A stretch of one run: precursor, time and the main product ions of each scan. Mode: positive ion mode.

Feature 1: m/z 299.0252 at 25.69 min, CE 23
# m/z	Intensity [%]
120.139	93
149.035	82
225.128	100
275.770	81

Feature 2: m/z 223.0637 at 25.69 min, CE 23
# m/z	Intensity [%]
82.937	16
180.034	14
185.204	15
223.064	100

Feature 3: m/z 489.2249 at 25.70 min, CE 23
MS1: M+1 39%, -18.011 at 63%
# m/z	Intensity [%]
57.913	4
82.113	5
131.089	5
143.926	5
146.184	5
228.968	8
418.994	6
489.225	100

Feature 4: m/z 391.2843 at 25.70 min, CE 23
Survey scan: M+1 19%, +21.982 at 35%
# m/z	Intensity [%]
56.045	66
76.984	54
228.961	98
228.975	100

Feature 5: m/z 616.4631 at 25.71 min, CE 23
# m/z	Intensity [%]
93.062	11
119.142	12
166.963	12
206.758	12
228.963	100
478.117	12
500.016	12
538.076	14
552.513	12

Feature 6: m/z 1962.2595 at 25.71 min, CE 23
# m/z	Intensity [%]
192.947	92
228.970	80
231.024	100
234.941	77
451.449	86
493.121	79
679.533	86
715.541	81
879.678	84
933.826	80
1346.867	100

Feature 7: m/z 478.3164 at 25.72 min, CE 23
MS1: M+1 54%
# m/z	Intensity [%]
53.073	100
54.340	79
63.388	80
80.575	83
82.491	89
91.720	82
93.673	95
101.255	87
170.839	83

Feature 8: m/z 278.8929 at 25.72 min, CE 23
# m/z	Intensity [%]
164.169	93
184.156	86
224.026	100

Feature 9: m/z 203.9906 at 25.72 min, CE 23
# m/z	Intensity [%]
85.048	18
138.915	14
203.991	100

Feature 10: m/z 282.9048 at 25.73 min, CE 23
# m/z	Intensity [%]
93.102	27
105.009	31
116.885	26
123.143	30
223.247	29
228.956	54
228.972	100
243.037	34

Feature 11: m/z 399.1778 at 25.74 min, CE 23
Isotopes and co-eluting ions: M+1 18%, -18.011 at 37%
# m/z	Intensity [%]
61.016	2
211.205	2
228.969	4
255.142	3
399.178	100

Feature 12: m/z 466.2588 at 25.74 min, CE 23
# m/z	Intensity [%]
63.011	76
86.047	89
183.127	76
228.969	100
291.688	86
364.168	78
433.107	85
433.147	85

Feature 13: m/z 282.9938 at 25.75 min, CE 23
# m/z	Intensity [%]
103.127	54
201.033	62
202.066	100
267.033	65

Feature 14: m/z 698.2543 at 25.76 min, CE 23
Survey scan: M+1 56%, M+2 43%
# m/z	Intensity [%]
80.948	70
88.978	78
129.058	75
173.085	78
194.158	68
201.774	69
228.961	86
295.103	100
325.090	65
434.485	80

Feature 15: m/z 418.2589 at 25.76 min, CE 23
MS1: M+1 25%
# m/z	Intensity [%]
58.438	79
60.679	81
62.548	87
72.787	83
73.834	89
78.659	83
82.088	88
175.690	84
201.070	78
304.493	100

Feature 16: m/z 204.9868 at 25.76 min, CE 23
# m/z	Intensity [%]
64.063	9
88.978	20
120.145	9
126.985	9
158.815	9
164.004	9
202.066	18
204.987	100

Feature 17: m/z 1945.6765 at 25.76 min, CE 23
# m/z	Intensity [%]
163.393	73
164.999	77
228.966	85
315.574	72
316.325	81
317.660	72
326.976	88
557.468	100

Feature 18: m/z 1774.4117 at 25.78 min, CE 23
# m/z	Intensity [%]
184.158	64
221.301	72
228.967	100
244.818	71
333.296	66
351.740	77
506.586	89

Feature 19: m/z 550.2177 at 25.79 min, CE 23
# m/z	Intensity [%]
67.943	55
228.964	100
252.084	50
436.901	57

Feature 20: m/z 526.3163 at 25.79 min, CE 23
# m/z	Intensity [%]
59.293	75
59.724	76
69.822	93
85.731	95
89.922	95
104.668	81
165.642	81
263.934	100
277.018	94

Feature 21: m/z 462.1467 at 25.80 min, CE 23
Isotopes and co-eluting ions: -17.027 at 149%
# m/z	Intensity [%]
53.034	59
67.081	52
112.882	66
136.138	54
138.961	68
228.965	100
231.192	58

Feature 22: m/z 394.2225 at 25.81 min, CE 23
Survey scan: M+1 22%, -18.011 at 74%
# m/z	Intensity [%]
127.980	96
196.991	68
228.959	100
228.971	92
307.176	73

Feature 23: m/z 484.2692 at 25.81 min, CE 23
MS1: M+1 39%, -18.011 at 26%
# m/z	Intensity [%]
103.059	48
103.072	45
134.872	42
218.781	41
228.963	77
484.276	100

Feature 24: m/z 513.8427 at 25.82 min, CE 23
# m/z	Intensity [%]
55.178	77
56.021	67
61.361	77
69.668	74
93.751	74
107.970	67
164.624	63
228.962	100
344.577	70

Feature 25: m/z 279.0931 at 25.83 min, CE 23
# m/z	Intensity [%]
51.006	5
137.992	4
160.855	5
209.047	4
228.962	6
279.093	100

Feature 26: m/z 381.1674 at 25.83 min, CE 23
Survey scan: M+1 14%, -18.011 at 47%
# m/z	Intensity [%]
53.082	7
78.938	6
90.868	6
197.939	6
217.114	7
228.964	8
230.907	6
249.071	6
256.236	6
381.167	100

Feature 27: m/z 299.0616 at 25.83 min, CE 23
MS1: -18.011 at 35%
# m/z	Intensity [%]
70.046	52
225.127	100
228.965	97
299.062	70

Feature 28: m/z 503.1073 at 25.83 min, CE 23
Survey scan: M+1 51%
# m/z	Intensity [%]
86.016	15
139.064	15
149.045	18
167.055	15
225.253	15
228.965	100
281.051	33
299.062	34
415.036	21

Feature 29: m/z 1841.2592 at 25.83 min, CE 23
# m/z	Intensity [%]
174.921	85
257.900	89
283.443	77
289.192	80
403.113	85
405.186	96
423.336	89
564.582	92
619.579	100
940.575	88
1207.248	91
1835.368	95

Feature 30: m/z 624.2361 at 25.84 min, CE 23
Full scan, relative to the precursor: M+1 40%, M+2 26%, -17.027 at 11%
# m/z	Intensity [%]
111.975	65
210.953	69
228.970	100
235.909	70
242.816	64
352.980	64
467.245	72

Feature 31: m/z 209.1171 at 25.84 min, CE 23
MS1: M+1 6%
# m/z	Intensity [%]
135.080	71
209.117	100

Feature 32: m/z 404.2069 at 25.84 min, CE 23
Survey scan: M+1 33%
# m/z	Intensity [%]
53.990	100
136.131	87
228.961	82
303.055	100
397.133	77

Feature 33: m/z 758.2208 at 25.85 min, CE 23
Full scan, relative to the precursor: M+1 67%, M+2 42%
# m/z	Intensity [%]
79.909	5
88.982	5
149.045	12
155.911	5
167.056	7
221.085	9
225.043	9
228.963	18
239.096	17
242.929	6
281.051	36
292.790	5
295.103	8
299.061	100
341.018	9
355.070	38
359.027	39
415.036	45
429.089	64
503.107	63
758.219	10

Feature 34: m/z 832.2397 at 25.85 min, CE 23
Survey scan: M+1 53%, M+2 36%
# m/z	Intensity [%]
87.869	8
177.899	8
195.854	7
210.789	8
221.085	17
239.095	8
266.863	7
274.026	8
281.052	11
299.062	28
355.070	100
358.999	10
359.028	12
362.196	9
415.037	16
429.089	19
432.687	8

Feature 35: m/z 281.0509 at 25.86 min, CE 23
# m/z	Intensity [%]
69.884	32
87.957	33
103.015	42
107.999	33
121.954	43
136.082	32
191.939	33
266.333	31
281.052	100

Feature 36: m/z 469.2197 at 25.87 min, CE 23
# m/z	Intensity [%]
78.029	33
123.069	23
228.958	91
228.975	68
252.139	24
351.185	25
393.659	25
469.221	100

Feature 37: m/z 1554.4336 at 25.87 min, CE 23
# m/z	Intensity [%]
191.603	18
228.970	100
423.549	15
500.146	16
699.964	15
1473.042	17

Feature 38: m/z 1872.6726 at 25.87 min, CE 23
# m/z	Intensity [%]
180.875	100
209.677	83
263.776	79
646.182	87
671.272	78
1007.023	91
1087.252	92
1384.862	87

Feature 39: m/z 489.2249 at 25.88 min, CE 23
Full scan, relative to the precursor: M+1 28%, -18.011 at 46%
# m/z	Intensity [%]
88.978	5
148.077	4
149.061	5
228.965	8
233.851	4
404.655	5
405.346	5
489.225	100

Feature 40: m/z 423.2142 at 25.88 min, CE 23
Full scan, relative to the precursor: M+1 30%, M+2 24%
# m/z	Intensity [%]
76.090	5
124.884	5
171.941	6
193.894	5
232.009	6
235.044	6
423.214	100

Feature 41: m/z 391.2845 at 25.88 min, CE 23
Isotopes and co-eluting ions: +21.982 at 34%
# m/z	Intensity [%]
189.201	86
193.779	100
280.808	88
380.797	97

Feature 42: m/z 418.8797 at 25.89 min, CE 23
# m/z	Intensity [%]
92.057	15
202.077	100
228.968	15
287.922	17
297.683	14

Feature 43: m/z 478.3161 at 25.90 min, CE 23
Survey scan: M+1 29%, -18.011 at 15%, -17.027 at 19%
# m/z	Intensity [%]
52.916	18
88.978	20
202.078	100
203.082	21

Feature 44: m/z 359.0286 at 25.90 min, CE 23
# m/z	Intensity [%]
55.061	23
88.066	22
144.960	20
198.858	23
202.079	100
297.757	21
335.983	20
359.030	21

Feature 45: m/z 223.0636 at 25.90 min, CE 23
# m/z	Intensity [%]
74.005	16
156.825	19
202.078	100
223.063	94

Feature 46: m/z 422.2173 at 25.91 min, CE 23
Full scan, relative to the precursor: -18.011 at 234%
# m/z	Intensity [%]
50.033	15
50.076	15
100.131	17
109.901	14
202.078	100
202.791	19
228.956	40
228.972	83
269.824	16
417.035	17

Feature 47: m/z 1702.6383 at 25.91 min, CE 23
# m/z	Intensity [%]
156.702	23
162.816	23
202.078	100
228.970	30
333.896	22
779.351	23
834.693	25
937.422	28
1220.818	23

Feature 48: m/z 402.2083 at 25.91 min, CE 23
# m/z	Intensity [%]
91.903	19
113.107	17
164.850	20
202.078	100
320.208	18
329.297	16

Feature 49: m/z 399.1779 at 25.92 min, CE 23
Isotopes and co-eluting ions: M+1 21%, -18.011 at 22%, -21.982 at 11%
# m/z	Intensity [%]
169.212	2
202.078	11
331.090	2
349.716	2
355.205	2
367.695	2
399.178	100

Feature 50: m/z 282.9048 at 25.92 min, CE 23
# m/z	Intensity [%]
68.991	19
90.087	23
93.960	19
109.977	21
129.158	22
171.788	23
180.870	21
202.078	100
203.081	19

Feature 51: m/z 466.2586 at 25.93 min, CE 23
# m/z	Intensity [%]
71.963	17
84.087	19
88.978	17
130.984	18
202.078	100
220.268	17
227.260	17
228.963	73
243.902	17

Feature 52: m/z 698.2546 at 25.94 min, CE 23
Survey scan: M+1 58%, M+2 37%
# m/z	Intensity [%]
75.071	44
88.978	53
109.071	42
111.993	44
152.879	43
202.066	100
228.969	50
278.738	47
309.820	43
369.190	43
469.149	42
521.458	43
578.616	43

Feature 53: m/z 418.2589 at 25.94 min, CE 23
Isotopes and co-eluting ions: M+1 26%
# m/z	Intensity [%]
72.968	74
88.978	100
138.977	89
335.050	72
413.041	78

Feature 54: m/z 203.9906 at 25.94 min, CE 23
# m/z	Intensity [%]
49.980	14
124.956	17
197.008	16
203.990	100

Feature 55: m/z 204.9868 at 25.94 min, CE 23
# m/z	Intensity [%]
88.978	16
102.927	10
204.987	100

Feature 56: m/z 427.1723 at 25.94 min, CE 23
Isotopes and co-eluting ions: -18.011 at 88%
# m/z	Intensity [%]
101.926	22
149.113	18
197.918	23
203.071	22
310.342	19
374.144	19
420.057	24
427.173	100

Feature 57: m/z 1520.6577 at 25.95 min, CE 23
# m/z	Intensity [%]
228.971	100
240.701	64

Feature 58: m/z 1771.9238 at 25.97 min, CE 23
# m/z	Intensity [%]
190.696	13
218.727	14
227.783	15
228.963	100
320.625	14
404.356	13
461.448	14
501.752	14
627.217	13
627.433	13
776.091	15
782.127	14
851.994	16
1219.888	15
1383.663	16

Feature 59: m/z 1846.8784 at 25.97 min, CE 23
# m/z	Intensity [%]
161.773	48
202.066	100
218.103	49
308.370	44
317.087	50
357.064	46
410.059	45
469.894	42
507.753	49
1000.876	46
1162.702	57
1305.043	46
1545.861	47

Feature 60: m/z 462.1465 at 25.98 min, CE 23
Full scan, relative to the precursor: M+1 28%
# m/z	Intensity [%]
128.827	79
228.963	100
232.077	64
247.793	72

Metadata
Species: Homo sapiens
Mass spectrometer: Thermo Orbitrap Exploris 240
Run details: treatment: mock infection; strain: HFF-hTERT fibroblasts; material: cultured fibroblast cells; time: 72 hours post infection; chromatography: Reversed phase; Phenomenex Kinetex C18 (100 x 2.1mm,2.6um); infection status: Uninfected
Title: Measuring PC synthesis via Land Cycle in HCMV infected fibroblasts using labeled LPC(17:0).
